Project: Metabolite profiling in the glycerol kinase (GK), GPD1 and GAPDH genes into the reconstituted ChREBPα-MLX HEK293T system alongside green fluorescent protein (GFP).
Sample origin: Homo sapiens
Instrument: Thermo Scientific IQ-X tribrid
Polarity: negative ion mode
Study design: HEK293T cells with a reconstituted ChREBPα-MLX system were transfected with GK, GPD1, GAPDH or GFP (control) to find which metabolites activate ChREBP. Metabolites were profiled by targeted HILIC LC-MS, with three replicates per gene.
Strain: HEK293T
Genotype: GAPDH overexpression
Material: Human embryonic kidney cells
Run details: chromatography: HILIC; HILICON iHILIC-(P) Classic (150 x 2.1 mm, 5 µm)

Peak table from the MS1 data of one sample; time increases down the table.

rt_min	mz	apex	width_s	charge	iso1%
1.70	832.570	2.3e4	6	-	-
1.70	339.181	2.2e4	7	-	-
1.70	295.155	2.0e4	10	-	-
1.70	185.154	1.9e4	21	-	-
1.70	162.982	1.5e4	45	-	-
1.70	299.161	1.5e4	6	-	-
1.70	181.051	1.4e4	10	-	-
1.73	187.061	1.8e5	12	1	10
1.73	190.054	1.6e5	6	-	-
1.73	225.113	1.2e5	21	-	-
1.73	125.097	9.0e4	13	-	-
1.73	671.465	6.8e4	7	1	56
1.73	778.560	6.5e4	9	1	54
1.73	206.049	6.4e4	7	-	-
1.73	804.576	5.4e4	7	1	45
1.73	773.544	5.1e4	7	-	-
1.73	806.555	4.7e4	7	-	-
1.73	801.576	4.4e4	7	-	-
1.73	806.591	4.0e4	7	-	-
1.73	179.038	3.9e4	6	-	-
1.73	776.545	3.8e4	7	-	-
1.73	730.539	3.6e4	6	-	-
1.73	245.176	3.2e4	15	-	-
1.73	673.479	3.1e4	7	-	-
1.73	816.539	3.0e4	6	-	-
1.73	697.481	2.4e4	7	-	-
1.73	197.097	1.5e4	56	-	-
1.75	764.508	1.7e5	7	1	44
1.75	766.522	1.5e5	7	1	51
1.75	174.023	1.3e5	9	-	-
1.75	158.119	1.1e5	6	-	-
1.75	790.524	1.0e5	9	1	47
1.75	159.030	8.5e4	9	-	-
1.75	130.087	8.3e4	12	-	-
1.75	253.108	7.2e4	10	-	-
1.75	141.056	6.1e4	15	-	-
1.75	191.092	5.4e4	12	-	-
1.75	224.091	5.3e4	6	-	-
1.75	165.041	5.3e4	9	-	-
1.75	147.045	5.2e4	6	-	-
1.75	154.015	4.8e4	6	-	-
1.75	83.014	4.1e4	9	-	-
1.75	645.450	4.0e4	7	-	-
1.75	243.135	3.8e4	6	-	-
1.75	357.192	3.6e4	27	-	-
1.75	251.129	2.3e4	16	-	-
1.75	179.071	1.9e4	36	-	-
1.75	417.213	1.7e4	6	-	-
1.75	207.103	1.7e4	10	-	-
1.75	149.097	1.7e4	9	-	-
1.77	217.072	1.4e5	18	-	-
1.77	738.492	1.3e5	6	1	38
1.77	291.145	1.3e5	7	-	-
1.77	317.125	6.8e4	16	-	-
1.77	83.050	6.5e4	12	-	-
1.77	153.056	5.9e4	21	-	-
1.77	206.082	4.5e4	16	-	-
1.77	635.260	3.2e4	10	-	-
1.77	287.186	2.6e4	16	-	-
1.77	179.108	1.8e4	13	-	-
1.77	184.069	1.3e4	13	-	-
1.80	99.045	1.9e5	12	-	-
1.80	185.045	1.2e5	12	-	-
1.80	141.092	8.9e4	18	-	-
1.80	249.124	8.5e4	6	-	-
1.80	123.081	6.6e4	12	-	-
1.80	123.902	6.6e4	18	-	-
1.80	195.103	6.0e4	19	-	-
1.80	210.044	5.3e4	6	-	-
1.80	137.061	4.7e4	16	-	-
1.80	314.172	4.5e4	6	-	-
1.80	257.120	4.3e4	7	-	-
1.80	95.050	3.3e4	18	-	-
1.80	140.072	3.1e4	25	-	-
1.80	121.066	2.6e4	19	-	-
1.80	177.077	2.5e4	6	-	-
1.80	139.040	1.9e4	15	-	-
1.80	244.091	1.8e4	24	-	-
1.82	243.124	2.2e5	9	1	14
1.82	161.082	1.2e5	9	-	-
1.82	265.148	1.1e5	30	-	-
1.82	172.098	1.1e5	6	-	-
1.82	329.160	9.2e4	9	-	-
1.82	237.124	9.2e4	74	-	-
1.82	464.314	8.6e4	6	-	-
1.82	375.031	8.3e4	4	-	-
1.82	391.004	6.8e4	6	-	-
1.82	114.936	6.7e4	16	-	-
1.82	315.181	6.5e4	19	1	31
1.82	115.045	5.1e4	7	-	-
1.82	88.262	4.9e4	4	-	-
1.82	231.160	3.9e4	31	-	-
1.82	130.931	3.5e4	18	-	-
1.82	151.076	3.3e4	28	-	-
1.82	232.091	3.2e4	24	-	-
1.82	317.197	3.2e4	15	-	-
1.82	116.934	3.1e4	18	-	-
1.82	330.149	3.0e4	6	-	-
1.82	103.040	2.8e4	31	-	-
1.82	184.098	2.8e4	9	-	-
1.82	235.082	2.6e4	6	-	-
1.82	189.040	2.0e4	9	-	-
1.82	81.035	1.6e4	12	-	-
1.82	303.181	1.6e4	15	-	-
1.82	200.093	1.6e4	16	-	-
1.82	124.040	1.5e4	86	-	-
1.82	359.207	1.4e4	12	-	-
1.82	372.156	1.4e4	9	-	-
1.82	114.064	1.3e4	12	-	-
1.85	178.027	1.9e5	6	-	-
1.85	259.155	1.9e5	9	-	-
1.85	462.299	1.2e5	6	-	-
1.85	415.067	9.6e4	6	-	-
1.85	524.278	7.4e4	7	-	-
1.85	257.176	5.7e4	6	-	-
1.85	301.165	5.3e4	15	-	-
1.85	129.019	5.3e4	9	-	-
1.85	128.084	4.8e4	4	-	-
1.85	86.025	2.7e4	55	-	-
1.85	132.868	2.6e4	27	-	-
1.85	303.217	2.2e4	22	-	-
1.85	134.865	2.2e4	13	-	-
1.85	207.066	2.0e4	10	-	-
1.85	293.160	1.8e4	7	-	-
1.85	148.040	1.4e4	10	-	-
1.87	480.309	2.1e5	7	-	-
1.87	500.278	1.9e5	7	1	27
1.87	98.069	1.8e5	6	-	-
1.87	152.986	1.8e5	6	-	-
1.87	83.991	1.7e5	7	-	-
1.87	74.025	1.4e5	13	-	-
1.87	763.560	1.3e5	7	1	46
1.87	250.072	1.1e5	10	-	-
1.87	761.545	8.9e4	6	1	48
1.87	137.028	8.7e4	6	-	-
1.87	219.124	8.3e4	7	-	-
1.87	241.125	8.3e4	6	-	-
1.87	158.046	6.0e4	10	-	-
1.87	150.056	4.7e4	10	-	-
1.87	183.033	3.9e4	7	-	-
1.87	616.470	3.4e4	6	-	-
1.87	293.150	2.2e4	6	-	-
1.87	165.023	2.1e4	7	-	-
1.87	88.012	1.5e4	10	-	-
1.87	112.077	1.4e4	6	-	-
1.90	200.056	1.7e5	9	1	10
1.90	113.061	1.7e5	18	-	-
1.90	113.024	1.1e5	9	-	-
1.90	184.061	1.0e5	9	-	-
1.90	275.104	1.0e5	7	-	-
1.90	300.156	6.4e4	7	-	-
1.90	103.004	6.1e4	10	-	-
1.90	114.020	5.1e4	12	-	-
1.92	124.991	7.4e4	7	-	-
1.92	140.035	6.1e4	9	-	-
1.92	149.028	6.0e4	7	-	-
1.92	476.278	3.6e4	6	-	-
1.92	193.087	3.4e4	21	-	-
1.95	98.061	1.1e5	6	-	-
1.95	243.104	1.1e5	6	-	-
1.95	245.139	9.8e4	19	1	20
1.95	144.103	8.7e4	6	-	-
1.95	379.154	7.6e4	9	-	-
1.95	93.035	6.5e4	7	-	-
1.95	212.036	5.7e4	4	-	-
1.95	228.010	5.1e4	4	-	-
1.95	156.067	5.0e4	7	-	-
1.95	229.119	4.5e4	6	-	-
1.95	270.812	4.4e4	90	-	-
1.95	169.992	4.3e4	6	-	-
1.95	151.040	4.1e4	13	-	-
1.95	261.124	4.1e4	7	-	-
1.95	126.031	4.1e4	62	-	-
1.95	158.028	3.9e4	15	-	-
1.95	111.009	3.7e4	7	-	-
1.95	237.091	3.6e4	9	-	-
1.95	289.140	2.7e4	6	-	-
1.95	107.050	2.4e4	9	-	-
1.95	251.075	1.9e4	7	-	-
1.95	256.236	1.8e4	41	-	-
1.95	109.029	1.8e4	36	-	-
1.95	230.111	1.8e4	15	-	-
1.95	84.009	1.4e4	47	-	-
1.97	128.018	2.0e5	7	-	-
1.97	450.262	1.4e5	6	1	23
1.97	73.029	1.1e5	7	-	-
1.97	153.067	9.8e4	6	-	-
1.97	189.077	9.7e4	42	-	-
1.97	153.982	8.2e4	6	-	-
1.97	116.072	7.7e4	13	-	-
1.97	330.167	5.5e4	6	-	-
1.97	172.007	5.3e4	6	-	-
1.97	259.130	5.2e4	10	-	-
1.97	137.940	4.9e4	90	-	-
1.97	610.372	4.1e4	6	-	-
1.97	114.902	3.8e4	88	-	-
1.97	71.014	3.0e4	31	-	-
1.97	261.171	3.0e4	18	-	-
1.97	366.214	1.7e4	9	-	-
1.97	95.025	1.7e4	55	-	-
